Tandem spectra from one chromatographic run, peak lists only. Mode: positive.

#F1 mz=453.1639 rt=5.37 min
mass	relative abundance %
111.0789	6
149.0947	11
254.2149	10
274.1947	8
319.9221	10
325.0030	12
386.8518	9
395.1912	10
410.1974	9
411.0033	8
413.0738	11
413.2759	8
415.2777	10
423.1528	10
431.2406	9
437.2653	10
451.2417	8
453.1664	100

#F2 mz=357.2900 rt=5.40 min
mass	relative abundance %
105.0683	67
108.0940	56
117.0735	76
131.0791	84
143.0818	57
173.1353	76
174.1336	70
237.0831	68
249.1705	87
260.9029	70
261.0346	57
288.9167	100
311.2361	65
332.0519	67
339.0560	83
339.2794	81
355.2072	70
355.2746	67

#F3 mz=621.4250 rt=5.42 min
mass	relative abundance %
236.1656	35
264.9493	35
270.9806	40
391.2992	45
409.1830	41
413.9874	35
415.2992	39
437.1931	100
438.2108	44
474.7800	43
486.8965	35
487.8139	35
498.2111	47
536.7373	39
557.3291	35
592.9991	39
619.4162	41
619.6866	52

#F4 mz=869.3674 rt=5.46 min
mass	relative abundance %
193.1675	18
298.2346	14
419.4714	13
444.7773	17
453.1663	100
454.1750	49
455.1626	16
455.1794	30
456.1758	19
457.1234	15
462.9020	13
571.1254	15
648.7231	18
802.5512	13
822.1539	18
826.3726	15
831.4847	19
839.4275	13

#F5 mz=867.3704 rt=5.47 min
mass	relative abundance %
343.1323	9
363.9887	13
437.1896	8
437.2232	11
438.2492	10
453.1715	100
453.2317	9
454.1623	9
454.2155	32
456.1627	12
457.1782	8
629.7452	9
711.6346	8
773.1393	10
785.9468	9
820.4037	8
824.5436	8
824.7606	11

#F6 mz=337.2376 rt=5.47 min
mass	relative abundance %
181.9708	9
182.0512	10
195.0428	19
195.9073	11
203.1166	15
207.0690	11
215.1989	21
240.8484	18
252.1202	13
269.7283	11
297.7504	14
311.0502	12
317.2210	10
322.2519	21
335.1915	18
337.2344	100

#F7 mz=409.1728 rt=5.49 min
mass	relative abundance %
193.0926	10
193.1976	13
202.0835	15
230.0694	11
242.0873	14
296.2253	14
297.2426	11
299.1826	13
301.1359	12
357.2749	10
371.1475	10
372.0100	13
389.2601	8
394.6808	19
406.9694	13
407.1860	11
407.2663	13
409.1752	100

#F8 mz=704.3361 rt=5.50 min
mass	relative abundance %
135.0516	28
158.9617	25
294.9434	22
297.1398	33
332.9836	20
371.1553	30
437.1941	100
438.1890	72
448.8198	24
462.0076	25
567.8930	24
570.8299	23
625.8489	28
637.3722	22
657.1359	62
701.5549	27
702.4083	20
704.3331	20

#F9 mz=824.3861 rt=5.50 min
mass	relative abundance %
232.0067	22
284.2291	49
286.2292	20
292.1023	31
337.9218	27
399.1334	21
437.1947	100
438.1956	24
440.2258	22
451.9636	23
453.1649	29
455.9076	29
597.3206	22
648.3879	31
676.7770	36
734.7332	30
774.0071	21
780.3763	28

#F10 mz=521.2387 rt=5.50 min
mass	relative abundance %
105.1233	28
120.0548	32
124.0903	33
235.9515	23
380.7976	26
409.1747	35
437.1814	39
438.2089	26
473.2946	32
480.4765	29
490.3816	36
496.2375	25
501.8120	34
507.4758	24
507.5072	32
518.1201	26
518.1517	28
518.1870	100

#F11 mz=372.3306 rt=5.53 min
mass	relative abundance %
136.0656	46
166.1330	39
185.1360	47
211.1576	40
211.2154	28
216.9290	28
263.1785	38
268.2616	100
289.2107	48
297.2598	46
304.8844	36
306.8840	39
326.1039	25
335.2844	33
357.2676	32
357.9781	33
363.2264	30
370.3169	34

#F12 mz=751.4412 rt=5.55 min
mass	relative abundance %
185.9595	21
335.2154	22
337.1184	27
337.2323	100
337.2791	18
338.1268	19
350.3188	20
407.8808	18
437.1853	41
438.2140	54
439.1963	22
453.1652	24
465.1589	17
498.8148	18
515.1196	18
638.6936	23
703.4210	18
749.6738	17

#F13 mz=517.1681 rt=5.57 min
mass	relative abundance %
104.0660	84
232.9257	74
282.3441	98
286.8658	66
322.3807	74
372.1717	80
381.0582	90
451.0897	84
469.1245	90
470.1514	100
471.8085	76
472.7808	88
481.5893	78
487.1206	66
489.1282	68
499.1749	76
515.1967	64
515.2824	68

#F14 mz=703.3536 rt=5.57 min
mass	relative abundance %
246.1730	26
247.9702	23
276.8449	20
287.9985	15
305.1696	17
312.2405	22
336.2431	21
352.2980	14
384.2048	15
437.1925	100
437.2463	17
438.1974	35
439.2591	19
609.3753	16
609.6600	21
656.9789	16
691.0257	22
699.6191	15

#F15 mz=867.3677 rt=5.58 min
mass	relative abundance %
160.9232	5
266.1708	4
268.7299	6
437.2357	4
449.5322	5
453.1099	5
453.1659	100
453.2483	9
454.1723	48
455.1604	16
456.1688	8
456.2567	4
457.1994	5
466.8026	6
598.2112	4
776.2219	4
786.1195	6
811.6053	5

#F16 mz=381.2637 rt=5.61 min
mass	relative abundance %
93.0704	28
171.0564	37
183.1044	26
199.1433	27
269.0983	25
301.1325	32
307.1279	33
307.7589	45
337.4177	19
343.1432	28
348.3044	26
356.1746	42
358.8025	17
377.7507	22
379.0962	30
379.2162	23
379.7275	41
381.2633	100

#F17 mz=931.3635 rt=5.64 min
mass	relative abundance %
253.1190	34
315.8663	32
393.2527	36
444.2489	41
517.1699	100
517.2317	33
518.1873	34
519.0444	34
637.9203	38
660.9089	36
739.0522	33
785.7856	34
866.3362	39
870.3550	42
877.7620	37
891.7850	34
907.9373	34
910.7494	35

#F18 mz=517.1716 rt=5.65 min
mass	relative abundance %
130.9427	5
147.1225	4
181.0298	6
221.1374	5
241.1573	4
290.2027	5
312.2650	5
336.8157	5
350.3674	4
372.8202	5
475.2743	5
502.3028	5
513.9427	5
514.1591	4
515.3331	4
515.4945	5
515.6706	6
517.1727	100

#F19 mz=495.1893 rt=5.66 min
mass	relative abundance %
127.0145	53
129.0655	22
139.1375	24
147.1394	26
164.0358	26
165.0330	31
227.0397	22
277.1758	28
347.2072	30
369.1856	37
370.2060	26
431.2694	26
437.1779	34
446.2671	22
452.2221	25
477.1878	26
493.1469	25
495.1921	100

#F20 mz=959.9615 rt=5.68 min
mass	relative abundance %
380.8365	64
397.2488	43
503.8721	36
517.1491	52
567.1637	43
569.1591	50
576.2252	39
610.7153	44
628.5630	33
694.9191	33
723.4426	41
795.2609	41
827.4407	39
832.5797	49
866.7385	37
885.5425	35
886.5665	49
959.9709	100

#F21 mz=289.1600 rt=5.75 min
mass	relative abundance %
141.9520	68
177.0266	84
214.1240	95
226.2105	48
233.0956	70
249.1236	61
252.9166	27
260.1040	88
265.9050	100
269.1768	91
271.7602	41
272.3275	95
278.0006	82

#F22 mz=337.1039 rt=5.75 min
mass	relative abundance %
123.0869	32
227.1715	34
250.1446	25
265.1760	29
281.2491	31
298.8804	29
299.1541	42
301.2156	31
304.8742	36
313.9009	32
317.1751	33
319.2998	36
320.1851	42
335.1136	35
335.1427	23
335.2155	34
335.2446	30
337.1043	100

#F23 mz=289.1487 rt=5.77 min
mass	relative abundance %
121.8634	22
144.1184	23
144.9958	27
175.1427	22
220.9392	22
223.2119	27
227.0845	30
233.0945	45
241.1263	38
251.1015	17
261.1440	19
265.9082	5
276.0017	24
287.1957	25
289.1504	100

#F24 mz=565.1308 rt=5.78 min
mass	relative abundance %
139.1375	63
140.1395	100
140.1596	41
195.9826	40
234.0467	39
263.1270	42
327.0060	53
337.0982	57
346.9996	42
348.0226	43
397.0192	52
403.8390	44
420.1371	72
422.1142	43
480.8780	52
486.1509	43
544.8894	41
563.3585	48

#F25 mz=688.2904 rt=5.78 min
mass	relative abundance %
259.0883	18
273.1912	19
274.1425	29
286.8791	23
304.1421	19
321.1536	20
356.8356	21
357.2714	18
437.1980	100
438.1992	41
593.7982	23
597.4329	22
624.8351	33
662.0644	28
667.1288	18
670.4713	30
684.4393	19
686.0217	17

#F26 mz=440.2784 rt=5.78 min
mass	relative abundance %
216.0573	13
226.9497	13
270.9707	12
272.6984	11
315.1527	14
331.1830	12
333.0492	12
359.0664	14
367.7350	14
373.1464	13
396.2075	16
405.3388	11
420.3553	12
421.1996	11
423.2547	12
437.1965	99
438.1937	100
440.2846	15

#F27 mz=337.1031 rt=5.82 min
mass	relative abundance %
204.9061	11
220.9334	15
239.0130	15
245.8923	11
254.8620	11
263.1950	17
265.2473	11
293.8794	14
296.0307	15
299.1934	11
301.2226	11
302.0963	13
304.8779	12
330.1636	12
335.1319	12
335.1973	15
335.2448	11
337.1026	100

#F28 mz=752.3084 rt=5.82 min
mass	relative abundance %
222.1676	20
283.1632	20
337.1086	37
338.1051	23
411.4427	26
426.2506	26
437.1932	100
437.2736	24
476.1504	35
485.8356	26
489.3481	19
495.2643	21
504.1540	18
633.2885	25
705.2527	21
706.8430	28
743.0959	27
749.4729	26

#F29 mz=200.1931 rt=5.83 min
mass	relative abundance %
117.9401	20
153.9531	45
158.0033	42
158.9820	11
159.9714	54
178.9872	100
188.9870	61
200.1935	31

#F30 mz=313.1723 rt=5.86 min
mass	relative abundance %
135.1120	30
142.9392	44
143.9492	33
148.9808	20
192.9854	26
223.0816	26
225.0520	18
229.0849	22
251.0326	23
271.8589	28
281.0862	24
290.7690	28
294.1592	22
295.2208	17
297.0754	26
299.0596	14
311.1257	100
311.2332	33

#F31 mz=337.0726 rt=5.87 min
mass	relative abundance %
129.0745	77
171.1216	79
196.8297	79
219.2048	64
222.0875	79
228.1826	66
228.9130	100
238.1131	79
252.9166	57
278.0172	64
286.9061	50
313.2320	63
317.0512	43
317.1716	52
319.9539	70
322.1736	41
335.1391	54
335.2301	89

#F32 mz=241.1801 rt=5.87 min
mass	relative abundance %
138.0771	4
199.0173	24
208.0603	29
217.0464	28
226.1746	28
239.0898	25
241.1773	100

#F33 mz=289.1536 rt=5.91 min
mass	relative abundance %
123.0537	7
134.1681	9
177.0239	8
190.1942	12
202.8701	6
216.0397	10
219.0663	8
224.8964	7
226.0967	5
233.0914	23
235.0667	2
235.0911	8
251.0951	5
271.1638	11
273.1976	7
287.0575	6
287.2192	2
289.1534	100

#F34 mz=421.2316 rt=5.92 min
mass	relative abundance %
207.1233	40
220.9273	37
249.1140	30
283.1763	25
311.1273	29
317.3661	24
321.1356	36
341.1425	41
363.1811	28
369.0668	26
376.8658	22
387.2661	29
391.1967	32
418.8399	31
419.1801	100
419.2808	50
419.3569	29
421.2362	90

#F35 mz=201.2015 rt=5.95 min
mass	relative abundance %
87.0259	46
128.1409	52
132.9892	52
158.9142	38
178.9888	53
180.9798	57
188.9786	51
201.2020	100

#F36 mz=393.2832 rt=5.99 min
mass	relative abundance %
164.0128	100
169.1142	89
192.9954	78
203.1053	65
211.1173	98
233.1410	74
269.0822	80
305.6698	76
321.2035	63
327.2254	78
328.1865	76
347.6777	74
365.0024	67
390.2968	63
390.9020	91
391.1674	87
391.2726	63
391.3031	91

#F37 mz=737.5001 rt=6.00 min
mass	relative abundance %
242.8739	34
251.1772	31
285.0633	32
343.3387	32
365.1392	32
397.2332	27
437.1859	43
445.1083	27
473.2864	27
540.6508	25
603.1913	46
610.0671	37
615.9205	28
677.3674	28
678.3563	37
723.4751	32
734.9279	38
737.5035	100

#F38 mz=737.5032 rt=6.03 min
mass	relative abundance %
221.1314	39
235.1370	28
322.1093	41
365.2798	30
382.7717	26
402.1626	27
407.1142	29
420.1923	29
420.8284	25
423.1566	27
437.1985	27
456.1969	31
589.2719	29
609.4977	26
675.7178	26
692.4844	29
716.0390	32
737.4988	100

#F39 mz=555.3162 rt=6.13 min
mass	relative abundance %
144.9337	19
173.1147	19
174.9588	18
232.9349	18
288.2045	25
288.8530	19
289.0254	18
289.1551	100
289.2012	28
290.1115	17
290.1598	18
307.2121	21
359.1497	17
420.8734	25
516.7733	23
530.9722	22
551.8419	21
552.4166	19

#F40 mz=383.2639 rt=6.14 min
mass	relative abundance %
78.9567	28
145.0390	27
146.9611	29
193.1013	42
204.9261	37
252.1332	30
273.1816	20
289.1640	45
325.2075	43
326.0184	25
341.0660	46
381.3061	40
383.2689	100

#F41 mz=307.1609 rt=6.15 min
mass	relative abundance %
149.0195	5
153.0145	17
167.8110	21
217.2311	14
246.0701	26
247.0286	18
268.0038	12
289.1526	100
289.1931	14
290.1553	10
291.1656	12
292.1945	17
304.2949	17
305.1632	38
305.2078	18

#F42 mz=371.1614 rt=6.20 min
mass	relative abundance %
129.0586	5
130.8266	7
147.0694	5
252.8817	6
304.8863	6
315.1950	8
327.1966	7
328.2260	5
335.3392	5
346.2058	5
347.2088	6
354.3337	6
355.2785	7
355.8746	7
368.2766	7
369.1815	6
369.2427	5
371.1632	100

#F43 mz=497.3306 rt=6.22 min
mass	relative abundance %
95.0045	45
104.1065	100
124.9980	45
311.1345	50
364.0458	38
401.8317	32
407.1543	32
439.1839	48
442.2310	55
444.2027	34
451.2203	42
453.0214	46
455.1824	37
463.2440	40
465.9098	32
466.3777	49
493.1203	38
495.1579	31

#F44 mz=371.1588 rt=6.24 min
mass	relative abundance %
158.9771	7
195.0958	7
215.1320	7
249.1583	6
266.9341	5
305.2531	6
319.0266	8
319.3001	6
327.1977	5
328.1976	6
329.1132	5
342.8565	8
346.2003	6
356.8247	7
369.1628	6
369.2278	6
369.3692	6
371.1639	100

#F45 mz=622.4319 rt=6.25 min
mass	relative abundance %
133.8552	76
216.9265	86
226.9649	100
243.9879	86
297.0546	61
320.9615	90
331.9509	80
339.2323	47
372.1641	47
373.1685	67
419.1824	59
458.2380	74
497.1154	82
586.0958	57
603.2994	51
619.4150	53
620.4546	82
622.4344	61

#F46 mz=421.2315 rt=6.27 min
mass	relative abundance %
165.9052	15
193.0874	19
317.1111	19
321.1448	19
322.1451	15
325.0280	15
357.2002	15
366.3334	15
369.1703	20
393.8365	21
401.2939	18
402.3302	15
403.0085	19
419.1812	30
419.2659	19
419.2812	26
419.3225	16
421.2311	100

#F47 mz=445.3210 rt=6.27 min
mass	relative abundance %
270.9840	96
275.0876	68
315.2765	72
331.1869	70
335.1137	87
365.1356	100
397.2216	75
398.3518	74
401.9116	79
403.1363	72
409.2676	77
419.1803	79
427.3227	89
428.2768	70
442.1895	81
442.2563	96
443.3302	70
443.3591	100

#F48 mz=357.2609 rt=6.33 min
mass	relative abundance %
80.0238	63
104.0557	78
178.9870	67
179.0083	77
180.9021	77
191.8817	100
245.7892	67
265.2633	73
288.9210	96
289.1669	88
296.2289	77
316.1559	61
316.6830	63
321.3103	78
327.1534	59
338.2730	94
339.0378	84
355.2597	61

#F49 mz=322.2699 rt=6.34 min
mass	relative abundance %
141.9827	7
156.1366	10
209.0163	10
210.0698	10
216.8588	10
237.1167	10
237.9687	10
263.9177	14
274.9027	8
284.0134	10
290.1855	9
303.2202	14
307.2185	8
307.7032	11
310.1776	11
320.2224	12
320.2536	17
322.2719	100

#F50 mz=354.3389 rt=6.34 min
mass	relative abundance %
124.8601	96
139.1069	67
225.1857	55
227.1743	67
259.0178	80
310.1601	24
311.1308	56
313.2915	40
315.1314	87
316.1947	75
321.9342	62
331.3016	100
338.3497	65
338.7851	35
352.1744	84

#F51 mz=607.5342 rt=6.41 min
mass	relative abundance %
140.0961	24
285.2380	26
291.8852	28
297.2292	23
300.1881	24
371.1557	30
420.8162	21
453.2077	23
527.2578	20
550.8888	20
586.8609	22
590.5070	48
590.5634	23
591.4894	19
605.4005	21
605.4351	34
605.4677	26
607.5286	100

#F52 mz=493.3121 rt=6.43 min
mass	relative abundance %
239.2310	22
263.0688	22
280.8689	16
331.2777	18
346.9142	22
359.2132	17
364.3453	21
378.0401	20
399.1891	17
419.2062	21
420.1838	17
422.1916	22
427.1331	20
446.4136	23
456.3197	16
469.1124	22
488.3320	25
493.3168	100

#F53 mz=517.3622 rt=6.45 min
mass	relative abundance %
118.0826	32
251.1423	33
283.9195	22
288.9099	26
365.1200	38
398.0855	28
448.9632	20
454.0247	34
455.3340	22
459.1060	18
472.1924	24
473.6669	26
477.0700	26
501.2110	24
514.4200	22
514.8305	30
515.2535	26
515.3214	100

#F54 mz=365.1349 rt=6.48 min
mass	relative abundance %
158.1007	16
171.0020	18
203.1224	25
226.9588	17
239.1328	17
297.2018	15
312.0261	21
327.2130	20
337.2427	22
341.0914	13
345.2056	17
346.9923	18
350.2855	16
362.7950	29
363.1738	19
363.2098	14
363.2572	18
365.1389	100

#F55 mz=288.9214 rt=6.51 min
mass	relative abundance %
108.0486	40
151.8533	26
153.1596	53
233.0925	100
250.2296	37
258.1547	39
263.0497	53
277.1625	34
287.1318	52
287.1621	29

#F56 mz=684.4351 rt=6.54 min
mass	relative abundance %
287.1386	64
321.1537	55
329.1202	59
344.9323	44
372.1601	49
428.7913	56
435.2219	48
465.8369	58
562.9058	45
607.2664	66
619.4888	45
646.0315	48
651.5215	48
662.3154	47
680.5697	45
681.4518	100
682.2202	81
684.4261	77

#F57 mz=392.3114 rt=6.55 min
mass	relative abundance %
129.0632	62
208.0258	46
214.9248	52
225.2216	48
258.8260	84
298.0937	49
325.2319	51
325.2580	58
327.1103	67
332.8279	68
350.1811	49
354.2374	67
360.6695	51
367.2624	64
372.2290	51
389.7000	99
390.3119	51
392.3134	100

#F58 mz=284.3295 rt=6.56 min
mass	relative abundance %
97.0680	41
98.9755	25
111.9629	45
115.0941	43
123.9598	18
154.1232	22
163.8727	43
219.1724	21
220.0682	33
230.1963	26
243.1715	27
250.1698	46
260.0815	25
264.0956	16
264.1990	30
282.1668	28
282.2870	18
284.3263	100

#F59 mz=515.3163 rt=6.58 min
mass	relative abundance %
212.1701	15
257.1395	22
259.1010	15
268.2086	12
309.2677	16
332.9147	12
335.0550	14
342.1494	14
362.9499	12
388.7582	14
446.2455	15
451.1650	11
459.1954	17
469.1467	10
512.3565	15
513.2841	15
513.3539	23
515.3189	100

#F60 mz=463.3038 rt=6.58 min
mass	relative abundance %
94.1034	18
135.0447	13
183.0855	14
190.9957	16
215.0500	14
294.8341	16
381.2479	15
432.2605	13
440.1716	13
441.1567	13
441.1985	16
441.9296	14
442.1888	19
446.3463	20
448.3163	15
460.2826	21
461.2950	18
463.3025	100

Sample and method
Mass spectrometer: maXis
Study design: Coral-associated Pseudoalteromonas isolate from Montastraea annularis was profiled by mass spectrometry.
Method: maXis instrument
Run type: medium control
Study: Coral microbial isolate PF 2ta6
MassIVE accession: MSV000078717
